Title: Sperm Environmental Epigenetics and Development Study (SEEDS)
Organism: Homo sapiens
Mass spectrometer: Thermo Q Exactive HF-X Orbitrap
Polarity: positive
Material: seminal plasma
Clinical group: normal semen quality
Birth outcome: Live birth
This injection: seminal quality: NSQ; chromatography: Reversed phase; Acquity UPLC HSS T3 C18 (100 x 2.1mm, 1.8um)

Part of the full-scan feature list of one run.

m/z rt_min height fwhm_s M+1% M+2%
953.979 7.30 7.1e6 6 87 -
513.605 7.30 5.5e6 6 115 -
616.927 7.30 4.9e6 6 - -
953.812 7.30 4.3e6 6 170 -
817.983 7.30 2.4e6 6 - -
636.432 7.30 2.1e6 5 - -
715.861 7.30 2.1e6 5 - -
636.321 7.30 1.9e6 8 - -
818.126 7.30 1.8e6 6 - -
953.644 7.30 1.7e6 5 - -
616.325 7.32 1.9e7 8 - -
807.412 7.32 8.2e6 5 118 -
513.772 7.32 7.3e6 8 56 -
239.089 7.32 6.6e6 8 - -
627.581 7.32 5.3e6 6 - -
770.155 7.32 5.1e6 6 - -
808.415 7.32 3.7e6 6 - -
769.904 7.32 3.3e6 6 136 -
272.620 7.32 3.2e6 6 - -
627.331 7.32 3.0e6 9 117 -
770.656 7.32 2.2e6 8 - -
703.692 7.32 1.7e6 5 88 -
448.934 7.32 1.6e6 8 75 -
217.106 7.32 1.6e6 6 - -
877.933 7.32 1.5e6 6 - -
481.327 7.35 1.3e7 15 29 -
392.181 7.35 6.0e6 17 20 -
548.044 7.37 2.6e6 9 - -
547.793 7.37 1.9e6 9 78 -
497.322 7.43 1.0e7 8 29 -
896.271 7.43 1.5e6 8 - -
704.379 7.43 1.5e6 12 - -
409.269 7.43 1.5e6 11 - -
525.328 7.45 1.3e7 6 - -
481.291 7.45 1.2e7 5 - -
211.144 7.45 6.9e6 5 - -
565.323 7.45 3.6e6 5 - -
800.400 7.45 3.2e6 6 107 -
563.906 7.45 1.4e6 9 - -
624.922 7.45 1.4e6 14 - -
625.124 7.45 1.2e6 16 - -
139.073 7.48 2.0e7 31 - -
488.276 7.48 1.8e6 6 - -
624.721 7.48 1.7e6 6 - -
780.901 7.48 1.1e6 11 - -
274.201 7.53 3.2e6 5 - -
241.068 7.53 3.0e6 6 - -
752.718 7.56 6.4e6 8 - -
903.061 7.56 6.1e6 8 - -
903.261 7.56 5.3e6 8 - -
219.141 7.56 5.1e6 9 - -
752.551 7.56 4.8e6 8 113 -
902.860 7.56 4.7e6 8 - -
436.269 7.56 4.4e6 5 - -
903.462 7.56 3.5e6 8 - -
753.052 7.56 3.3e6 8 - -
903.662 7.56 2.1e6 8 - -
752.384 7.56 1.8e6 8 - -
645.329 7.56 1.7e6 6 - -
902.660 7.56 1.7e6 8 - -
412.269 7.56 1.3e6 5 - -
645.474 7.56 1.3e6 5 - -
196.003 7.58 1.5e7 11 - -
833.580 7.58 3.2e6 5 116 -
604.914 7.58 1.3e6 9 - -
740.779 7.61 2.1e7 5 36 -
741.581 7.61 1.8e7 5 - -
926.224 7.61 1.2e7 5 - -
925.973 7.61 1.0e7 5 72 -
754.991 7.61 5.0e6 5 - -
754.791 7.61 4.5e6 5 - -
833.747 7.61 3.3e6 6 52 -
755.192 7.61 3.1e6 5 - -
754.590 7.61 2.3e6 5 - -
605.114 7.61 1.3e6 9 - -
394.259 7.63 1.3e7 6 25 -
438.285 7.63 6.8e6 6 - -
749.785 7.63 4.1e6 5 - -
171.033 7.63 2.4e6 271 - -
577.709 7.63 1.1e6 8 - -
311.196 7.66 7.3e6 9 33 -
750.186 7.66 3.2e6 5 - -
197.078 7.69 3.6e6 6 - -
197.128 7.69 3.0e6 11 - -
504.258 7.69 1.4e6 8 - -
899.459 7.71 1.7e7 8 - -
899.659 7.71 1.6e7 6 - -
899.258 7.71 1.4e7 6 18 -
899.860 7.71 1.1e7 6 - -
396.274 7.71 9.5e6 13 25 -
204.123 7.71 8.4e6 6 - -
226.105 7.71 8.4e6 6 - -
749.549 7.71 7.9e6 6 123 -
900.061 7.71 5.9e6 6 - -
899.058 7.71 5.1e6 6 - -
749.382 7.71 4.4e6 6 197 -
612.711 7.74 3.6e6 5 - -
612.912 7.74 2.8e6 11 - -
612.510 7.74 2.6e6 5 - -
642.757 7.74 1.3e6 6 - -
422.253 7.76 9.4e6 5 - -
639.579 7.76 2.6e6 6 - -
777.396 7.76 1.6e6 9 - -
644.320 7.76 1.4e6 10 - -
665.550 7.79 2.0e7 5 - -
665.750 7.79 1.7e7 5 - -
665.951 7.79 1.1e7 5 - -
665.349 7.79 1.0e7 5 - -
499.337 7.79 8.2e6 8 - -
527.344 7.79 7.1e6 6 - -
274.201 7.79 6.7e6 6 - -
481.327 7.79 2.3e6 8 - -
481.262 7.79 1.0e6 11 - -
522.254 7.82 2.4e7 5 - -
166.985 7.82 1.2e7 30 - -
196.003 7.84 1.5e7 19 - -
424.269 7.84 1.2e7 6 - -
134.996 7.84 8.0e6 21 - -
765.637 7.84 3.4e6 11 56 -
765.888 7.84 2.8e6 11 - -
213.110 7.84 1.2e6 8 - -
965.813 7.87 1.8e6 5 - -
965.646 7.87 1.7e6 8 - -
908.264 7.87 1.5e6 10 - -
340.186 7.90 2.2e7 8 18 -
362.168 7.90 2.2e7 8 18 -
116.071 7.90 9.2e6 8 - -
479.275 7.90 2.6e6 6 - -
420.274 7.92 4.0e6 14 25 -
245.128 7.95 3.6e6 5 - -
438.248 7.98 5.3e6 6 - -
120.081 7.98 2.8e6 6 - -
630.326 7.98 1.9e6 6 - -
630.527 7.98 1.8e6 6 - -
593.502 7.98 1.4e6 8 - -
758.583 8.00 1.9e6 6 - -
758.783 8.00 1.4e6 8 - -
758.984 8.00 1.4e6 6 - -
169.084 8.03 1.0e7 6 - -
129.091 8.03 3.5e6 5 - -
231.154 8.03 2.3e6 10 26 -
593.702 8.03 1.4e6 6 - -
481.291 8.03 1.3e6 11 - -
741.626 8.03 1.1e6 8 - -
408.238 8.06 5.3e6 6 - -
771.647 8.06 4.8e6 8 - -
617.519 8.06 4.1e6 8 - -
617.719 8.06 3.1e6 8 - -
771.396 8.06 3.0e6 8 146 -
438.551 8.06 2.8e6 5 69 -
617.318 8.06 2.5e6 8 - -
772.148 8.06 2.2e6 8 - -
617.920 8.06 2.2e6 8 - -
196.003 8.08 1.6e7 10 - -
363.178 8.08 7.1e6 5 - -
245.157 8.08 4.3e6 10 30 -
830.828 8.08 2.8e6 14 - -
830.628 8.08 2.3e6 14 15 -
831.028 8.08 2.2e6 13 - -
796.418 8.08 2.1e6 14 - -
831.229 8.08 1.8e6 11 - -
796.250 8.08 1.7e6 13 - -
955.300 8.08 1.2e6 13 - -
139.073 8.11 2.3e7 14 - -
328.188 8.11 4.5e6 14 35 -
410.254 8.11 4.3e6 8 24 -
692.357 8.11 1.6e6 16 142 -
830.427 8.11 1.1e6 13 68 -
233.157 8.13 1.1e7 5 - -
407.204 8.13 9.1e6 9 - -
207.099 8.13 7.3e6 6 - -
167.107 8.13 2.4e6 6 - -
331.190 8.13 1.5e6 8 - -
185.117 8.13 1.3e6 6 - -
634.332 8.16 1.6e7 6 38 -
634.582 8.16 1.4e7 6 - -
132.958 8.16 1.2e7 11 3 -
755.181 8.16 4.6e6 5 - -
440.264 8.16 3.8e6 6 - -
174.029 8.16 1.7e6 248 - -
163.075 8.16 1.1e6 8 - -
166.985 8.19 1.4e7 27 - -
134.996 8.19 8.2e6 31 - -
480.259 8.19 5.4e6 6 25 -
232.149 8.19 3.9e6 5 - -
550.611 8.19 2.8e6 5 104 -
796.585 8.19 2.0e6 16 77 -
796.752 8.19 1.7e6 14 52 -
955.500 8.19 1.5e6 14 - -
955.902 8.19 1.4e6 13 - -
955.701 8.19 1.4e6 13 - -
439.222 8.19 1.2e6 13 - -
173.029 8.21 2.1e7 27 - -
163.977 8.21 2.0e7 22 - -
538.278 8.21 7.4e6 8 - -
481.327 8.21 2.1e6 6 - -
132.958 8.24 1.3e7 12 2 -
536.262 8.24 5.0e6 11 - -
408.235 8.24 4.0e6 6 - -
422.290 8.24 1.5e6 6 - -
